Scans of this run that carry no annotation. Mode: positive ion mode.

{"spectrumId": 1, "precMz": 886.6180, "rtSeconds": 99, "peak_mz": [234.1728,282.0265,369.0475,442.0455,453.0538,465.0587,469.0301,470.0291,472.0318,472.5376,473.0513,475.0410,476.0395,483.0226,509.0141,575.5659,576.0671,576.5635,577.5630,578.5759,676.0938,698.0761], "relInt": [0.112,0.232,0.096,0.094,0.090,0.173,0.457,0.151,1.000,0.512,0.090,0.359,0.166,0.092,0.088,0.425,0.448,0.203,0.085,0.116,0.083,0.085]}

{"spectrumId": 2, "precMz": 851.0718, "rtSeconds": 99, "peak_mz": [229.9850,230.0436,231.0449,311.2766,345.0138,395.0783,411.0728,415.1084,437.0799,438.0849,439.0733,440.0325,457.0844,472.0380,472.5275,529.9675,541.9725,568.7300,617.0151,643.9963,646.1277,763.0853], "relInt": [0.036,1.000,0.041,0.045,0.040,0.037,0.084,0.041,0.212,0.114,0.134,0.035,0.036,0.036,0.042,0.037,0.035,0.036,0.039,0.139,0.048,0.040]}

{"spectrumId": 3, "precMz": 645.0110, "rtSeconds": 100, "peak_mz": [208.0600,264.0222,265.0175,333.0610,344.0403,354.9594,433.4922,436.9895,437.0683,439.0646,440.0757,443.2153,472.5277,477.3372,494.8617,504.9833,514.9782,525.0135,568.0336,580.0340,643.1854,645.0135], "relInt": [0.402,0.168,0.145,0.145,0.145,0.140,0.134,0.145,0.223,0.140,0.184,0.218,0.140,0.151,0.151,0.140,0.145,0.235,0.151,0.156,0.134,1.000]}

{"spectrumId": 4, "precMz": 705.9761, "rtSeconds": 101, "peak_mz": [236.0188,274.9312,355.2597,403.9184,421.0349,447.9362,453.0672,456.8905,498.1705,524.0629,537.9633,539.9585,571.0505,572.9270,579.9621,582.0300,584.4996,590.4301,643.8749,644.0172,645.0191,698.5399], "relInt": [0.073,0.062,0.101,0.081,0.078,0.070,0.137,0.073,0.070,0.067,0.081,0.078,0.076,0.118,0.073,0.090,0.078,0.067,0.092,1.000,0.090,0.067]}

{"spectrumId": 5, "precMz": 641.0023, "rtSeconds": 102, "peak_mz": [235.0817,242.9385,247.9365,282.0281,283.9586,328.9838,365.2027,371.9457,434.0940,440.3700,446.1852,448.7441,459.5078,463.4050,486.0824,499.2114,518.0125,520.4283,542.0076,569.5778,602.0222,641.0055], "relInt": [0.654,0.673,1.000,0.404,0.481,0.461,0.481,0.404,0.423,0.442,0.577,0.461,0.750,0.615,0.635,0.461,0.615,0.519,0.500,0.635,0.711,0.731]}

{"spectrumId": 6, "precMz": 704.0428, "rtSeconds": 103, "peak_mz": [310.9781,352.0193,356.1964,364.3699,402.8410,407.3296,426.4974,474.8708,499.0604,510.2553,513.4469,518.9465,529.3657,535.2714,541.0324,572.7636,602.0128,622.0262,643.9493,644.0101,645.0054,695.0790], "relInt": [0.109,0.093,0.075,0.099,0.102,0.130,0.078,0.087,0.093,0.075,0.093,0.087,0.075,0.090,0.078,0.090,0.121,0.099,0.102,1.000,0.261,0.087]}

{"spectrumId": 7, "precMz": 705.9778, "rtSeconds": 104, "peak_mz": [83.0208,169.0060,171.0945,264.0013,351.2552,372.0271,420.0686,427.1621,437.1433,461.6871,481.2267,501.5605,540.0178,542.2003,602.0303,614.9296,630.8141,638.5873,644.0071,645.0128,684.1808,705.9875], "relInt": [0.071,0.077,0.077,0.083,0.088,0.068,0.088,0.088,0.060,0.071,0.088,0.074,0.063,0.063,0.088,0.071,0.068,0.077,1.000,0.271,0.085,0.197]}

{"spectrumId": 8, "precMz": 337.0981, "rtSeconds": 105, "peak_mz": [162.0574,169.0267,187.0108,193.0380,204.1358,222.0192,224.0652,225.0577,236.0437,243.1055,257.0605,264.0122,273.0140,285.0247,305.1885,331.2025,337.1031], "relInt": [0.054,0.117,0.060,0.073,0.089,0.073,0.127,0.060,0.062,0.057,0.070,0.111,0.081,0.049,0.054,0.049,1.000]}

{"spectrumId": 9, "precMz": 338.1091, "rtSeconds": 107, "peak_mz": [120.0819,139.0426,155.0229,189.8490,211.0519,215.0028,229.9199,237.8436,246.0254,254.0141,270.1328,278.1852,279.0165,295.0963,306.9719,313.1936,315.0176,323.9697,331.2111,333.0608,336.1479,338.1105], "relInt": [0.216,0.225,0.433,0.243,0.234,0.189,0.207,0.352,0.198,0.234,0.207,0.189,0.225,0.207,0.279,0.288,0.334,0.424,0.360,0.261,0.234,1.000]}

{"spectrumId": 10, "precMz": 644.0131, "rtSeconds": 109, "peak_mz": [83.0215,134.0215,213.9904,249.0669,290.9259,297.9876,365.0486,396.9754,441.9973,461.9382,468.9839,470.1904,523.8754,544.1580,547.9672,583.9303,592.9391,601.9486,602.0258,640.8521,640.9978,644.0148], "relInt": [0.068,0.056,0.070,0.073,0.061,0.080,0.068,0.058,0.053,0.053,0.053,0.080,0.061,0.061,0.063,0.061,0.070,0.068,0.102,0.056,0.129,1.000]}

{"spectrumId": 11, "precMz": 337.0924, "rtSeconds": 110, "peak_mz": [84.9587,140.9868,231.1118,236.9961,237.1208,239.0065,250.8720,313.1933,331.2163,335.1637], "relInt": [0.697,0.485,0.788,0.606,1.000,0.727,0.637,0.545,0.545,0.637]}

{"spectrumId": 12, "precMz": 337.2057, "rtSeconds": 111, "peak_mz": [127.0415,131.9940,136.0398,191.0707,191.1542,202.0081,210.0409,218.0401,220.0262,234.1290,245.9317,253.9680,260.1954,269.9187,277.0611,287.1155,299.1395,313.2483,318.0580,331.2179,332.2270,335.1568], "relInt": [0.392,0.941,0.392,0.569,0.589,0.353,0.353,0.529,0.628,0.490,0.373,0.745,0.451,0.529,0.412,0.451,0.589,0.510,0.490,0.432,1.000,0.392]}

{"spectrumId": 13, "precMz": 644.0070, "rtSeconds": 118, "peak_mz": [233.0386,353.9614,358.7125,358.8358,369.0049,389.0498,406.9690,410.0530,415.0652,426.0003,429.6998,445.4046,461.1601,471.6883,482.9178,500.8622,526.1762,591.2983,593.4154,602.0176,641.4966,644.0103], "relInt": [0.030,0.033,0.033,0.040,0.040,0.039,0.039,0.033,0.029,0.034,0.061,0.030,0.034,0.033,0.039,0.030,0.038,0.037,0.030,0.104,0.056,1.000]}

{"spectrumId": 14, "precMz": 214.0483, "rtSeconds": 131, "peak_mz": [84.9550,119.0297,125.9819,140.0506,147.0767,156.0137,163.0099,164.0329,170.0630,176.0401,181.0920,183.0344,189.9843,214.0479], "relInt": [0.086,0.080,0.092,0.126,0.089,0.108,0.065,0.105,0.077,0.055,0.135,0.062,0.052,1.000]}

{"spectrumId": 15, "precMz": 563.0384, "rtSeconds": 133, "peak_mz": [133.1030,156.0129,224.9382,261.1011,265.0830,271.0278,272.0437,293.0131,294.0154,295.0111,295.1191,301.0646,323.0764,335.0244,345.0004,395.1616], "relInt": [0.032,0.047,0.038,0.036,0.032,0.061,0.043,1.000,0.148,0.125,0.039,0.031,0.033,0.033,0.085,0.030]}

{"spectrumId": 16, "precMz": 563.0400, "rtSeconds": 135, "peak_mz": [156.0123,177.9757,192.0912,193.0946,210.0680,255.1626,271.0112,272.0259,285.1259,292.9622,293.0141,293.1597,294.0149,296.2018,311.0291,324.0886,363.0169,439.0635,454.0269,468.9416,560.2516,560.3251], "relInt": [0.061,0.052,0.063,0.052,0.054,0.079,0.102,0.056,0.072,0.086,1.000,0.061,0.291,0.052,0.081,0.052,0.088,0.052,0.052,0.054,0.063,0.061]}

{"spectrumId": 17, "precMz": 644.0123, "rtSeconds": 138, "peak_mz": [237.0226,265.1619,286.0982,310.9981,331.9576,363.1431,405.7026,461.0807,504.1255,536.4290,538.1871,543.4420,546.9137,548.0508,589.9849,602.0125,602.9885,622.0709,641.0094,641.5104,641.5418,644.0128], "relInt": [0.029,0.027,0.033,0.030,0.033,0.026,0.033,0.027,0.028,0.034,0.026,0.028,0.034,0.029,0.029,0.077,0.027,0.032,0.227,0.051,0.047,1.000]}

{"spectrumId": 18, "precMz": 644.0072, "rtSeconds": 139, "peak_mz": [213.0212,284.0429,324.0686,329.8948,363.0292,395.3785,405.3866,482.0594,495.5989,497.0463,501.1590,503.0177,540.0085,540.1705,563.2270,589.5260,595.9625,602.0209,619.9753,622.0124,640.9990,644.0151], "relInt": [0.041,0.047,0.063,0.075,0.047,0.054,0.055,0.041,0.041,0.052,0.043,0.070,0.057,0.047,0.045,0.043,0.055,0.118,0.041,0.041,0.238,1.000]}

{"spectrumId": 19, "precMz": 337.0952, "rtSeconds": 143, "peak_mz": [116.0680,131.0875,136.0725,145.0661,182.0839,188.9693,191.0565,200.0445,220.0115,232.1158,234.1595,240.0955,241.0382,283.9555,286.1402,301.1776,302.0441,303.1031,315.0852,321.1613,326.1059,331.2084], "relInt": [1.000,0.246,0.262,0.323,0.354,0.462,0.292,0.323,0.246,0.292,0.431,0.323,0.492,0.354,0.323,0.339,0.262,0.431,0.477,0.569,0.308,0.292]}

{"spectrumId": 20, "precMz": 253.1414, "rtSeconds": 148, "peak_mz": [84.0815,84.9713,115.0556,151.0103,152.9581,157.0320,164.1105,165.1064,182.9978,190.1391,195.1370,201.0025,201.8694,205.0339,210.0389,222.1022,225.8882,230.9584,231.0484,249.0600,250.9362,253.1415], "relInt": [0.020,0.032,0.021,0.020,0.025,0.032,0.029,0.020,0.019,0.031,0.034,0.033,0.024,0.023,0.019,0.024,0.034,0.022,0.017,0.053,0.016,1.000]}

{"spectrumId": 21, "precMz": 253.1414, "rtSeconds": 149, "peak_mz": [95.0788,122.0240,139.0794,140.9194,157.0076,177.1609,231.0539,248.9854,249.0664,250.2272,251.1275,253.1416], "relInt": [0.049,0.055,0.060,0.074,0.063,0.060,0.055,0.052,0.049,0.044,0.044,1.000]}

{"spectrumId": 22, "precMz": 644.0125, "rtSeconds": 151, "peak_mz": [217.0009,237.0789,261.1087,264.0746,284.0329,290.8905,345.1665,393.0128,411.1400,457.9774,497.9936,518.9476,529.8019,533.9404,556.0596,582.0255,602.0153,606.1190,622.0380,634.7228,641.0015,644.0104], "relInt": [0.052,0.056,0.060,0.052,0.056,0.052,0.062,0.072,0.054,0.064,0.072,0.074,0.056,0.058,0.070,0.124,0.161,0.062,0.064,0.054,0.221,1.000]}

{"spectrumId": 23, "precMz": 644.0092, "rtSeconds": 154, "peak_mz": [136.0741,143.0387,183.9569,280.1255,294.9954,342.2603,362.8818,381.4572,416.2573,424.9879,432.0799,473.0900,509.2137,540.0130,541.0134,542.3141,551.6097,602.0150,617.9626,619.6832,641.0040,644.0114], "relInt": [0.054,0.049,0.062,0.060,0.045,0.068,0.062,0.062,0.047,0.045,0.047,0.060,0.049,0.056,0.049,0.051,0.049,0.056,0.049,0.056,0.131,1.000]}

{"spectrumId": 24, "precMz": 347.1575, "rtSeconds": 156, "peak_mz": [123.0416,131.0555,159.0417,181.0752,182.0887,192.0271,201.0047,204.0632,205.0509,205.8654,206.1220,219.0858,225.0865,242.0757,258.0237,287.1372,291.0557,304.1724,319.1286,333.9479,345.0977,347.1557], "relInt": [0.403,0.087,0.104,0.069,0.087,0.069,0.128,0.139,0.222,0.097,0.080,0.080,0.101,0.080,0.135,0.156,0.097,0.135,0.073,0.076,0.090,1.000]}

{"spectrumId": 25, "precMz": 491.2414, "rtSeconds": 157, "peak_mz": [100.0750,161.0594,167.0681,181.0503,226.0624,250.0288,259.0933,269.0278,309.1808,315.1219,316.1251,339.7236,357.1259,384.1425,385.1240,414.5001,428.2136,445.2126,445.2538,456.1895,476.9098,491.2395], "relInt": [0.080,0.110,0.112,0.092,0.135,0.080,0.080,0.075,0.085,0.115,0.115,0.085,0.122,0.125,0.130,0.080,0.090,0.090,0.112,0.090,0.085,1.000]}

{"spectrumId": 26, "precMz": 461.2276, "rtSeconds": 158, "peak_mz": [165.0724,228.0268,267.1023,285.1057,286.1182,294.7959,295.0959,313.9603,325.1069,327.1340,330.0845,355.1106,376.1361,398.1920,405.9519,415.2323,416.2197,421.1186,421.2255,426.1898,443.2133,461.2289], "relInt": [0.056,0.068,0.099,0.165,0.066,0.060,0.072,0.060,0.072,0.120,0.058,0.064,0.068,0.155,0.060,0.171,0.095,0.068,0.074,0.074,0.064,1.000]}

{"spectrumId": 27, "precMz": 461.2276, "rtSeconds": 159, "peak_mz": [130.0422,137.0633,219.0654,224.0844,257.9821,267.0984,285.1108,303.0508,312.9054,339.2214,368.9829,392.1182,398.1938,415.2294,418.0229,441.1955,443.2122,444.2173,444.3134,448.0882,459.2152,461.2292], "relInt": [0.076,0.125,0.090,0.102,0.074,0.100,0.148,0.083,0.076,0.076,0.102,0.093,0.107,0.093,0.079,0.083,0.113,0.086,0.130,0.081,0.120,1.000]}

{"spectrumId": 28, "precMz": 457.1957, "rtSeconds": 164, "peak_mz": [115.0793,120.0756,174.8793,186.0551,201.0576,203.0160,203.0606,218.0848,246.0739,251.0179,259.0979,265.0807,289.1444,323.0900,324.1009,333.1519,334.1599,418.9423,431.4321,439.1942,455.2582,457.1950], "relInt": [0.091,0.100,0.088,0.109,0.206,0.109,0.119,0.162,0.112,0.100,0.144,0.128,0.162,0.116,0.100,0.166,0.116,0.097,0.116,0.256,0.116,1.000]}

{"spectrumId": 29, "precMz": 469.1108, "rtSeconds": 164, "peak_mz": [201.0511,208.9446,220.0457,247.1114,269.9497,281.1171,311.0926,315.1422,323.0891,341.2271,345.0254,353.1002,389.8978,407.4873,410.9986,426.0795,445.0574,448.4986,450.1910,450.9407,467.2648,469.1108], "relInt": [0.604,0.181,0.208,0.195,0.275,0.181,0.248,0.221,0.268,0.262,0.215,0.221,0.215,0.255,0.255,0.215,0.188,0.201,0.208,0.235,0.208,1.000]}

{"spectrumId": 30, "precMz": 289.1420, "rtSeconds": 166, "peak_mz": [90.0883,95.0847,113.0388,113.9700,121.0846,183.0138,187.0774,199.1473,204.8980,211.1301,227.0119,227.1074,235.1297,240.0480,244.0964,248.0297,250.7481,253.1047,257.0459,275.1839,287.0988,289.1432], "relInt": [0.097,0.052,0.092,0.074,0.072,0.084,0.055,0.055,0.092,0.055,0.077,0.072,0.055,0.055,0.055,0.074,0.099,0.060,0.084,0.074,0.077,1.000]}

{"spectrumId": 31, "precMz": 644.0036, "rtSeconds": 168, "peak_mz": [128.0450,173.9997,175.0202,251.1076,289.9391,294.9794,316.9396,337.1165,347.9406,371.9744,390.9961,393.9868,419.4838,437.9458,440.1799,516.3780,519.0082,542.6623,602.0261,615.6376,640.9766,644.0113], "relInt": [0.106,0.093,0.087,0.096,0.087,0.100,0.106,0.122,0.109,0.109,0.138,0.129,0.119,0.100,0.087,0.090,0.103,0.093,0.129,0.106,0.125,1.000]}

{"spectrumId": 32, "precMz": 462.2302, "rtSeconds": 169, "peak_mz": [89.1075,137.0595,138.0646,161.0618,177.0559,191.0652,211.0728,253.0846,254.0917,255.0638,267.1014,268.0600,285.1158,286.1177,295.0986,327.1231,345.1386,371.3235,444.1971,446.3251,460.2533,462.2288], "relInt": [0.599,0.548,0.111,0.115,0.111,0.097,0.095,0.182,0.113,0.103,0.178,0.083,0.798,0.228,0.103,0.460,0.302,0.091,0.165,0.244,0.099,1.000]}

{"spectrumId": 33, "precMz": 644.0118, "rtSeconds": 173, "peak_mz": [128.1010,139.0040,181.0651,199.1095,249.1578,263.1332,373.9608,381.1427,428.1288,438.0466,485.1301,493.0321,515.8453,524.3242,525.1832,544.5909,558.4581,559.1151,602.0451,629.1758,641.0071,644.0128], "relInt": [0.068,0.068,0.081,0.096,0.073,0.083,0.073,0.194,0.068,0.081,0.073,0.068,0.068,0.076,0.068,0.086,0.071,0.091,0.126,0.073,0.126,1.000]}

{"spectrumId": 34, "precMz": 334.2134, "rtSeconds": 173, "peak_mz": [128.9532,148.0773,164.1265,168.1015,172.0410,194.1058,195.1095,206.9150,208.1186,209.1312,210.0924,220.1295,221.0148,224.0647,243.0907,260.0367,260.1409,275.1808,292.9365,314.0443,317.1349,334.2126], "relInt": [0.046,0.063,0.049,0.313,0.065,0.063,0.049,0.051,0.073,0.315,0.059,0.053,0.063,0.051,0.063,0.055,0.061,0.055,0.055,0.083,0.059,1.000]}

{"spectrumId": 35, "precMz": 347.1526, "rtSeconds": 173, "peak_mz": [85.0653,115.0845,115.9719,123.0438,148.0775,162.0932,172.9633,198.0270,201.0542,204.0692,224.1398,256.0522,256.0989,283.1313,285.1172,287.9535,303.1876,305.0515,312.1553,320.9866,345.2236,347.1568], "relInt": [0.064,0.067,0.060,0.090,0.057,0.064,0.067,0.074,0.060,0.145,0.085,0.071,0.069,0.060,0.057,0.094,0.103,0.064,0.097,0.062,0.060,1.000]}

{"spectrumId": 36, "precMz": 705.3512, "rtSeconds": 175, "peak_mz": [177.0565,201.0599,250.1439,280.0744,291.0633,297.1125,314.1413,323.0941,324.0956,422.1581,439.1881,440.1943,441.1874,463.0949,506.1053,553.6623,591.6555,617.2460,644.0065,645.0155,652.6536,705.3480], "relInt": [0.082,0.129,0.084,0.107,0.117,0.115,0.068,0.383,0.318,0.201,0.424,0.336,0.068,0.119,0.066,0.082,0.070,0.119,0.527,0.158,0.092,1.000]}

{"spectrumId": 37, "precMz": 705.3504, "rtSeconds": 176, "peak_mz": [152.0466,201.0584,235.0965,291.0662,298.1072,323.0926,324.0939,377.9877,398.1398,422.1608,423.1694,439.1824,440.1917,463.0960,493.1938,494.1166,591.5004,644.0114,645.0026,703.3278,703.3996,705.3494], "relInt": [0.074,0.101,0.067,0.083,0.069,0.689,0.193,0.061,0.070,0.343,0.144,0.356,0.157,0.096,0.065,0.065,0.081,0.807,0.132,0.074,0.065,1.000]}

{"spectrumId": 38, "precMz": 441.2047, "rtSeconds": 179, "peak_mz": [137.0582,138.0606,142.0969,160.0519,201.0607,212.1499,234.0791,237.0327,244.0633,246.0761,297.0760,304.1239,323.0897,325.1074,333.8679,337.1696,339.7905,393.9954,424.1776,439.1802,439.2473,441.2021], "relInt": [0.219,0.096,0.114,0.090,0.201,0.082,0.105,0.082,0.122,0.143,0.087,0.096,0.262,0.187,0.122,0.120,0.114,0.087,0.125,0.260,0.128,1.000]}

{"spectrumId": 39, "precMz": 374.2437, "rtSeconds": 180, "peak_mz": [119.0476,122.0404,137.0059,137.0607,138.0701,138.0883,143.0498,203.0652,243.9425,248.1483,249.1602,271.1035,271.9294,279.9887,285.1354,327.1481,328.0060,329.2469,338.0040,355.1194,357.0787,374.2448], "relInt": [0.082,0.085,0.101,1.000,0.080,0.122,0.088,0.202,0.117,0.082,0.186,0.143,0.093,0.085,0.080,0.135,0.143,0.088,0.101,0.297,0.090,0.355]}

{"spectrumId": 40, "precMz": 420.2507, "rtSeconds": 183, "peak_mz": [132.0816,133.9785,157.0992,162.9987,163.1147,173.1000,175.1156,180.1130,206.9983,236.0882,237.0374,284.1338,295.1617,295.1973,296.1809,302.9137,331.2127,337.1273,339.0308,383.7642,418.2484,420.2490], "relInt": [0.083,0.086,0.108,0.075,0.133,0.097,0.122,0.111,0.100,0.086,0.089,0.103,0.075,0.108,0.111,0.081,0.142,0.078,0.075,0.142,0.089,1.000]}

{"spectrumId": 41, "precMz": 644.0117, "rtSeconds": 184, "peak_mz": [159.0740,161.0596,166.0854,177.0509,220.1293,236.1347,256.0647,339.1242,428.3858,534.9753,571.0869,584.5693,597.5176,598.3287,618.7084,622.0069,641.0086,641.2528,641.2957,641.5494,642.2032,644.0160], "relInt": [0.067,0.062,0.086,0.067,0.122,0.064,0.060,0.060,0.069,0.067,0.084,0.064,0.062,0.071,0.078,0.078,0.330,0.089,0.206,0.086,0.067,1.000]}

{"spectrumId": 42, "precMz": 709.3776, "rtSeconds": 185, "peak_mz": [123.0406,123.8574,203.0749,219.0670,233.0397,250.1452,267.1699,285.0258,285.1152,308.1777,327.1305,337.2076,415.2167,416.0577,427.1927,443.2242,504.2083,538.9869,542.8076,576.2600,663.4157,709.3785], "relInt": [0.069,0.074,0.071,0.098,0.069,0.125,0.361,0.069,0.106,0.069,0.088,0.076,0.128,0.081,0.091,0.170,0.088,0.079,0.079,0.091,0.086,1.000]}

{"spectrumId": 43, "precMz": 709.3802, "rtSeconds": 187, "peak_mz": [124.8308,137.0598,219.0649,225.0964,250.1399,251.1488,267.1635,268.1734,309.1183,327.1256,368.0535,379.1146,387.0752,406.9594,416.2258,443.2068,547.6061,556.2389,556.3049,602.0342,665.3051,709.3846], "relInt": [0.075,0.093,0.097,0.077,0.181,0.089,0.168,0.071,0.073,0.097,0.075,0.084,0.089,0.071,0.084,0.077,0.095,0.093,0.073,0.075,0.073,1.000]}

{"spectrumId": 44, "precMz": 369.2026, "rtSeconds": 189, "peak_mz": [83.0862,110.0705,138.0500,166.0862,178.0919,180.0691,195.1042,196.1709,205.1245,208.0965,209.0991,222.0860,226.1071,227.1123,245.1021,298.1486,299.8680,338.7410,339.6888,343.0930,367.2249,369.1999], "relInt": [0.129,0.106,0.155,0.287,0.112,0.119,0.125,0.109,0.106,0.957,0.106,0.132,1.000,0.135,0.112,0.106,0.116,0.119,0.109,0.135,0.191,0.333]}

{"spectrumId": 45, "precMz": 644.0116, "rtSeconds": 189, "peak_mz": [167.0708,186.9579,206.1158,234.0597,369.0790,376.0783,405.0632,433.3653,436.1128,458.0861,460.6666,491.9883,504.1426,602.0273,617.9246,622.0281,625.3369,630.3596,641.0068,642.0118,642.0574,644.0107], "relInt": [0.071,0.062,0.143,0.064,0.067,0.071,0.064,0.076,0.079,0.086,0.088,0.067,0.074,0.133,0.079,0.098,0.069,0.088,0.333,0.069,0.069,1.000]}

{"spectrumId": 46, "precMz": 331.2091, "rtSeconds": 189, "peak_mz": [129.0581,179.0738,196.0357,197.0980,221.0936,225.0960,231.1159,237.1292,249.0831,251.0943,267.1022,267.1601,268.1019,268.1659,285.0027,295.0968,295.2533,313.1044,316.0776,329.1613,329.1946,331.2103], "relInt": [0.106,0.093,0.103,0.135,0.125,0.154,0.093,0.109,0.090,0.099,0.295,0.096,0.109,0.090,0.119,0.654,0.096,0.099,0.093,0.154,0.189,1.000]}

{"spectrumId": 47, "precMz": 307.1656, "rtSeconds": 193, "peak_mz": [81.0706,97.0661,108.0472,122.0590,126.1050,138.0902,150.0561,164.0648,164.1116,171.0150,173.0834,230.1199,239.1085,245.1414,257.9848,262.1456,263.1553,268.0396,272.1342,289.1561,290.1367,296.1203], "relInt": [0.106,0.126,0.097,0.500,0.116,0.407,0.600,0.129,0.100,0.106,0.203,0.145,0.113,0.164,0.142,0.139,0.200,0.129,0.200,1.000,0.729,0.116]}

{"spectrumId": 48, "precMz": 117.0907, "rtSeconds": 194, "peak_mz": [74.9299,81.0672,89.0367,89.0570,117.0892], "relInt": [0.062,0.069,0.092,0.145,1.000]}

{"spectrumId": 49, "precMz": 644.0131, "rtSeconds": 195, "peak_mz": [108.0435,127.8657,137.0592,155.0566,255.9832,312.0085,319.0628,332.0433,378.7204,387.2014,408.1364,415.0154,442.0473,461.2337,468.2586,505.5999,508.1113,526.5917,532.1307,571.1697,577.1233,644.0074], "relInt": [0.049,0.074,0.068,0.066,0.054,0.050,0.058,0.056,0.054,0.066,0.050,0.054,0.117,0.052,0.050,0.054,0.058,0.056,0.050,0.066,0.054,1.000]}

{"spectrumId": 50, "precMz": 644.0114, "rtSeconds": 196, "peak_mz": [204.0818,271.1352,280.7527,285.0645,362.0135,391.2195,400.1517,413.1304,437.3415,441.0677,446.0479,463.1036,476.6774,504.0978,508.9924,511.2484,533.3041,583.3800,640.9935,641.7405,642.3494,644.0090], "relInt": [0.103,0.103,0.172,0.121,0.103,0.100,0.097,0.141,0.121,0.148,0.110,0.141,0.103,0.110,0.121,0.100,0.097,0.183,0.234,0.117,0.121,1.000]}

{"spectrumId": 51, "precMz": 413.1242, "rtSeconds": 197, "peak_mz": [93.0658,105.0703,109.1076,123.0438,140.0644,179.0224,188.0943,213.1100,225.0418,237.1675,240.1265,245.1518,265.1542,290.1581,313.1780,324.0836,331.2140,365.1083,365.8909,392.1206,411.2026,413.1233], "relInt": [0.092,0.089,0.098,0.086,0.077,0.108,0.080,0.089,0.077,0.105,0.092,0.095,0.219,0.080,0.108,0.092,0.108,0.083,0.077,0.080,0.083,1.000]}

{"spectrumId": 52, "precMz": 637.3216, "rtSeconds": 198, "peak_mz": [196.0956,211.1227,269.1332,270.1341,271.1438,284.1509,285.1629,298.0847,315.1238,339.0850,343.1677,344.1725,345.1768,346.1852,429.0936,468.2608,469.2511,470.2758,512.2404,552.3220,634.3143,637.3254], "relInt": [0.036,0.053,0.037,0.062,0.121,0.055,0.103,0.048,0.034,0.033,0.687,1.000,0.207,0.075,0.034,0.062,0.130,0.052,0.128,0.034,0.035,0.779]}

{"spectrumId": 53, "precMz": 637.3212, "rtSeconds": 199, "peak_mz": [178.0540,257.1314,269.1320,270.1294,271.1452,282.1487,339.1580,343.1688,344.1729,345.1768,346.1962,360.2519,469.2556,470.2686,512.2465,514.1547,514.2675,561.2028,630.5018,637.3248], "relInt": [0.030,0.032,0.068,0.056,0.095,0.043,0.033,0.354,1.000,0.198,0.064,0.033,0.131,0.101,0.069,0.036,0.049,0.030,0.039,0.685]}

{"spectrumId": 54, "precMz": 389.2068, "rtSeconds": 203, "peak_mz": [83.0516,133.0983,137.0627,147.0406,155.0079,179.1003,191.0649,199.0871,205.0796,228.1019,238.0401,240.0046,256.0540,276.0373,300.7867,334.1460,340.0804,341.0959,360.0122,378.0071,381.2043,389.2048], "relInt": [0.097,0.103,0.139,0.090,0.100,0.103,0.094,0.106,0.352,0.094,0.216,0.090,0.168,0.097,0.100,0.090,0.097,0.103,0.152,0.126,0.116,1.000]}

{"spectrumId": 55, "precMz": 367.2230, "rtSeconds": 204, "peak_mz": [83.0842,95.0554,97.0648,126.0928,138.0900,140.1042,147.1217,148.1199,154.1203,156.1111,184.0981,184.1312,196.0967,224.1273,225.0428,317.6661,336.0075,347.1764,347.9969,364.1464,365.1171,367.2187], "relInt": [0.099,0.082,0.099,0.220,0.192,0.080,0.093,0.082,0.082,0.104,0.283,1.000,0.135,0.104,0.091,0.088,0.082,0.099,0.102,0.096,0.099,1.000]}

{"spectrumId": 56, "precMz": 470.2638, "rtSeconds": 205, "peak_mz": [156.0509,165.1244,166.0926,176.1059,177.1048,180.1088,197.0146,281.1400,285.1626,320.1265,334.9977,345.1802,360.0811,404.4359,422.0154,428.1391,448.4943,452.2570,468.1692,468.3180,468.5027,470.2704], "relInt": [0.112,0.091,0.085,0.088,0.149,0.109,0.103,0.088,0.112,0.097,0.164,0.812,0.085,0.103,0.091,0.103,0.103,0.094,0.115,0.119,0.192,1.000]}

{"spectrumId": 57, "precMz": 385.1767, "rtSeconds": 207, "peak_mz": [86.0999,117.0339,158.0704,161.0886,191.0323,197.0211,201.1062,225.1602,244.1195,257.0819,260.9314,261.1243,272.9340,303.0486,307.2060,330.8514,331.2278,351.0215,359.9921,371.0995,377.0486,385.1794], "relInt": [0.114,0.080,0.114,0.089,0.086,0.114,0.151,0.092,0.102,0.169,0.083,0.305,0.092,0.086,0.089,0.105,0.089,0.086,0.098,0.095,0.114,1.000]}

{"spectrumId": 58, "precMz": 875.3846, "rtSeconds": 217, "peak_mz": [151.0241,203.1005,225.1286,264.0733,411.0627,426.2116,475.3707,489.0341,530.2224,536.2657,561.2242,595.7082,597.2181,601.2612,649.9841,668.8219,709.2222,719.2087,719.3658,738.3150,864.2262,875.3873], "relInt": [0.032,0.049,0.031,0.034,0.035,0.034,0.037,0.034,0.034,0.039,0.031,0.032,0.039,0.054,0.031,0.039,0.036,0.034,0.033,0.038,0.031,1.000]}

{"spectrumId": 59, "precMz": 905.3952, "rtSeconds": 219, "peak_mz": [244.0921,299.1246,461.1785,462.1857,533.2230,595.2429,597.1962,597.2247,598.2198,611.2327,612.2402,639.2249,646.2892,654.2543,708.1415,767.3137,768.2802,782.3033,875.3411,883.4214,889.5671,905.3954], "relInt": [0.016,0.013,0.012,0.015,0.014,0.018,0.020,0.040,0.025,0.033,0.019,0.016,0.014,0.014,0.012,0.021,0.016,0.012,0.014,0.012,0.012,1.000]}

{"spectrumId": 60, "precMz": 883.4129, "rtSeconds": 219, "peak_mz": [201.0567,250.1376,256.0631,263.0728,291.0627,308.0706,315.1275,323.0913,324.0942,417.2270,422.1265,422.1499,423.1681,439.1900,440.1887,589.2504,590.2720,617.2476,618.2499,619.2531,866.4023,883.4146], "relInt": [0.090,0.118,0.105,0.072,0.165,0.086,0.136,1.000,0.289,0.068,0.105,0.101,0.142,0.467,0.143,0.116,0.083,0.519,0.281,0.068,0.072,0.719]}

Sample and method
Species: Homo sapiens
Acquired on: impact
Time: day 24
Clinical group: healthy
Material: feces
Method: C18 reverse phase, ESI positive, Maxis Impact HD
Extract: ethanol-water (9:1)
Dataset: Malawi Legume Study
Tags: Stool, metabolomics
